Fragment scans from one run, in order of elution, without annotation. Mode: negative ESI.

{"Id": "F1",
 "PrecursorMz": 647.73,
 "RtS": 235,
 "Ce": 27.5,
 "mzs": [572.99, 592.25, 606.92, 609.80, 611.33, 614.30, 628.07, 629.00, 631.10, 632.26, 633.27, 634.72, 635.55],
 "intensities": [4, 13, 13, 7, 6, 25, 38, 10, 34, 11, 5, 19, 100]}

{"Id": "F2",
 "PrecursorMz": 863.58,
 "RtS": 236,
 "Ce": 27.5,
 "mzs": [764.12, 773.83, 799.51, 803.42, 809.42, 813.71, 835.64, 837.69, 838.35, 841.71, 842.55, 843.69, 844.43, 845.57, 847.91, 851.80, 853.48, 854.20],
 "intensities": [7, 4, 9, 8, 13, 4, 4, 20, 9, 20, 10, 15, 9, 5, 100, 7, 23, 20]}

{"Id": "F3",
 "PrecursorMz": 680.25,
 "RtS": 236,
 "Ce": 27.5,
 "mzs": [661.86, 669.27],
 "intensities": [10, 100]}

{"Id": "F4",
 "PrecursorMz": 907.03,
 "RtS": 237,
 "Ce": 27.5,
 "mzs": [349.22, 866.23, 876.64, 880.65, 881.73, 882.65, 883.43, 885.25, 886.16, 886.98, 887.71, 888.39, 891.17, 892.22, 893.10, 895.20, 896.45, 897.22],
 "intensities": [7, 7, 12, 9, 11, 15, 18, 12, 7, 42, 9, 7, 100, 61, 23, 19, 10, 88]}

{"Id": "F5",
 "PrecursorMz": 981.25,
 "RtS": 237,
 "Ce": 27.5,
 "mzs": [721.69, 742.45, 743.51, 748.27, 750.23, 757.28, 758.13, 776.75, 785.36, 786.09, 787.13, 834.29, 843.26, 880.70, 881.61, 949.95, 962.67, 971.80],
 "intensities": [27, 13, 6, 6, 18, 100, 25, 6, 89, 55, 6, 9, 11, 14, 9, 5, 11, 16]}

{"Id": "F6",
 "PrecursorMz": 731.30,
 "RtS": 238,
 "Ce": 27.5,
 "mzs": [278.44, 426.33, 426.98, 431.74, 519.37, 611.37, 620.41, 668.33, 669.35, 675.52, 676.15, 686.67, 688.19, 712.96, 714.78, 716.11, 719.42, 722.06],
 "intensities": [5, 4, 5, 4, 4, 4, 4, 22, 6, 100, 37, 6, 3, 4, 9, 13, 26, 4]}

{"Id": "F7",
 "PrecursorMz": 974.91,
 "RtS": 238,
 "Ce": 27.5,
 "mzs": [349.25, 841.70, 856.35, 875.77, 895.54, 919.10, 946.73, 949.04, 953.05, 954.24, 955.29, 956.23, 958.49, 959.16, 962.70, 963.64, 964.45, 965.05],
 "intensities": [5, 4, 5, 5, 4, 5, 4, 14, 20, 13, 40, 6, 22, 100, 8, 4, 18, 52]}

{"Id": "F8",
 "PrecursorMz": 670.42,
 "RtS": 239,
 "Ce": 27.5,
 "mzs": [314.25, 482.39, 483.37, 600.18, 625.17, 626.23, 627.40, 634.19, 637.36, 640.04, 643.38, 651.25, 652.39, 654.64, 656.87, 657.63, 658.41, 661.06],
 "intensities": [5, 100, 20, 7, 7, 5, 6, 5, 23, 5, 32, 52, 11, 32, 37, 16, 20, 12]}

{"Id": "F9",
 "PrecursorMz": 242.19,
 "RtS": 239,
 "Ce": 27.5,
 "mzs": [181.04, 182.16, 225.09, 226.23],
 "intensities": [69, 6, 100, 16]}

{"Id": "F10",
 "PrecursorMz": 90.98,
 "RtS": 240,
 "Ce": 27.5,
 "mzs": [58.98, 70.96, 89.12, 90.86],
 "intensities": [5, 6, 4, 100]}

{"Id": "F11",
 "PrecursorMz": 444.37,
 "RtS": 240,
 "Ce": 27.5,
 "mzs": [128.05, 146.06, 180.97, 225.10, 271.19, 297.12, 314.30, 315.18, 316.23, 356.38, 369.26, 382.28, 400.27, 401.26, 418.12, 425.23, 426.22, 427.23],
 "intensities": [14, 19, 8, 17, 4, 4, 34, 48, 16, 4, 4, 10, 100, 28, 4, 11, 71, 26]}

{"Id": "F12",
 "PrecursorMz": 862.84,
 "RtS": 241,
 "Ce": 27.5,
 "mzs": [487.23, 487.89, 765.93, 766.58, 788.16, 808.75, 812.45, 817.47, 818.50, 819.36, 839.29, 840.46, 841.19, 844.67, 845.62, 847.00, 850.58, 851.36],
 "intensities": [10, 12, 7, 8, 14, 7, 17, 5, 100, 15, 18, 9, 8, 19, 9, 7, 21, 7]}

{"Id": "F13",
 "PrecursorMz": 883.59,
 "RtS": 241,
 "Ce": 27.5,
 "mzs": [536.34, 632.44, 673.44, 708.54, 752.48, 753.39],
 "intensities": [3, 3, 5, 5, 100, 41]}

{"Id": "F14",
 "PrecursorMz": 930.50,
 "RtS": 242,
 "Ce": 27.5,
 "mzs": [487.23, 496.55, 779.37, 837.58, 843.38, 876.17, 880.23, 881.08, 886.32, 889.71, 890.65, 892.33, 908.37, 912.36, 913.05, 914.19, 914.86, 918.57],
 "intensities": [9, 11, 7, 10, 20, 12, 9, 5, 100, 41, 15, 6, 9, 22, 23, 10, 7, 30]}

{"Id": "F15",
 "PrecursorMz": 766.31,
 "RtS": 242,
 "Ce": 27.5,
 "mzs": [687.33, 697.25, 707.58, 725.49, 726.15, 729.95, 733.87, 735.75, 740.04, 741.59, 742.33, 745.73, 746.51, 750.46, 751.68, 752.32, 756.27, 757.05],
 "intensities": [11, 14, 13, 29, 42, 11, 12, 52, 13, 63, 30, 47, 21, 32, 100, 31, 82, 14]}

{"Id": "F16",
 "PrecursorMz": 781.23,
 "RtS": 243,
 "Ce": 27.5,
 "mzs": [421.71, 431.93, 648.05, 654.31, 663.05, 664.00, 721.06, 756.67, 759.16, 759.95, 760.91, 763.14, 764.22, 765.35, 766.57, 768.63, 769.34, 770.39],
 "intensities": [9, 4, 4, 10, 100, 17, 11, 13, 6, 5, 4, 4, 12, 11, 11, 9, 3, 5]}

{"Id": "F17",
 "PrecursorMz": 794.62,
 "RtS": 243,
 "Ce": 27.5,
 "mzs": [763.82, 767.59, 768.69, 771.55, 772.27, 774.69, 775.93, 776.67, 778.05, 779.08, 782.41, 783.44, 784.16],
 "intensities": [12, 15, 7, 20, 4, 26, 29, 10, 7, 100, 17, 12, 4]}

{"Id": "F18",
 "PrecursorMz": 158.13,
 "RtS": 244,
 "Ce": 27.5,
 "mzs": [157.10, 158.14],
 "intensities": [4, 100]}

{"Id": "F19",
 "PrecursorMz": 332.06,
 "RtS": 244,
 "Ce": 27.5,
 "mzs": [167.07, 211.06, 245.07, 246.15, 313.31],
 "intensities": [6, 16, 100, 4, 3]}

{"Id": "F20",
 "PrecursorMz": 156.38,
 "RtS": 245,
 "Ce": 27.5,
 "mzs": [92.03, 113.02, 138.88, 156.32],
 "intensities": [1, 1, 1, 100]}

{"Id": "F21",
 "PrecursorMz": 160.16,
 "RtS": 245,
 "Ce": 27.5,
 "mzs": [159.10, 160.13],
 "intensities": [100, 15]}

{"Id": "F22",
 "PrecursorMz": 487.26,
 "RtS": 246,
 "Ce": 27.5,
 "mzs": [166.93, 261.05, 323.42, 324.35, 325.35, 359.38, 388.17, 389.12, 415.17, 442.05, 443.24, 444.48, 451.11, 452.48, 455.90, 468.19, 469.23, 470.31],
 "intensities": [8, 4, 7, 8, 4, 10, 5, 4, 6, 6, 15, 6, 8, 7, 4, 17, 100, 7]}

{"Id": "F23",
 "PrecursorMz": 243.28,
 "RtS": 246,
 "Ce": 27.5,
 "mzs": [78.85, 225.05],
 "intensities": [100, 3]}

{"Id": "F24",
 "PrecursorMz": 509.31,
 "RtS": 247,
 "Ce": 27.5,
 "mzs": [389.36, 390.39, 473.26, 474.33, 491.21, 492.18],
 "intensities": [29, 6, 10, 4, 100, 29]}

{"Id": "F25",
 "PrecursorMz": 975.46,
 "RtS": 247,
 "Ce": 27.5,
 "mzs": [487.25, 567.25],
 "intensities": [100, 38]}

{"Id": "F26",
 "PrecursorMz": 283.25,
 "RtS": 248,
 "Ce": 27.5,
 "mzs": [221.16, 222.14, 265.14, 266.21],
 "intensities": [100, 12, 65, 8]}

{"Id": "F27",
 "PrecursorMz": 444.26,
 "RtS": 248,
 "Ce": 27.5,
 "mzs": [128.04, 145.93, 181.05, 225.04, 226.16, 314.25, 315.15, 382.34, 400.20, 401.23, 425.32, 426.25, 427.29],
 "intensities": [3, 5, 8, 20, 3, 22, 12, 10, 100, 22, 7, 33, 8]}

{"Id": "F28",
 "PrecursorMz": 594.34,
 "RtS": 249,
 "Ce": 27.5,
 "mzs": [496.30, 497.37, 514.30, 515.29, 576.29, 577.33],
 "intensities": [52, 12, 28, 9, 100, 29]}

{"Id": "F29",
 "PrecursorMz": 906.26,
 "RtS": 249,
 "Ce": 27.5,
 "mzs": [782.73, 783.67, 788.54, 806.70, 832.67, 841.86, 852.17, 862.17, 874.59, 880.63, 881.45, 884.42, 885.30, 886.69, 890.51, 891.48, 896.30, 896.98],
 "intensities": [22, 7, 9, 9, 7, 13, 6, 8, 7, 38, 7, 30, 11, 21, 100, 30, 25, 7]}

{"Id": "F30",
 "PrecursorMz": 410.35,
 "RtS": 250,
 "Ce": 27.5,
 "mzs": [127.96, 281.14, 282.23, 366.27, 367.19, 392.22, 393.25],
 "intensities": [20, 90, 18, 14, 3, 100, 21]}

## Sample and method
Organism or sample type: Rattus norvegicus
Mass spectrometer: Thermo Q Exactive Orbitrap
Study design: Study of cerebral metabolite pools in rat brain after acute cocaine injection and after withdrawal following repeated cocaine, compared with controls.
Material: brain tissue
Method: negative mode, reversed phase C18-PFP
Sample: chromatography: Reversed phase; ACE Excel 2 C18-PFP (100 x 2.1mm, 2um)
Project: Cocaine administration and withdrawal
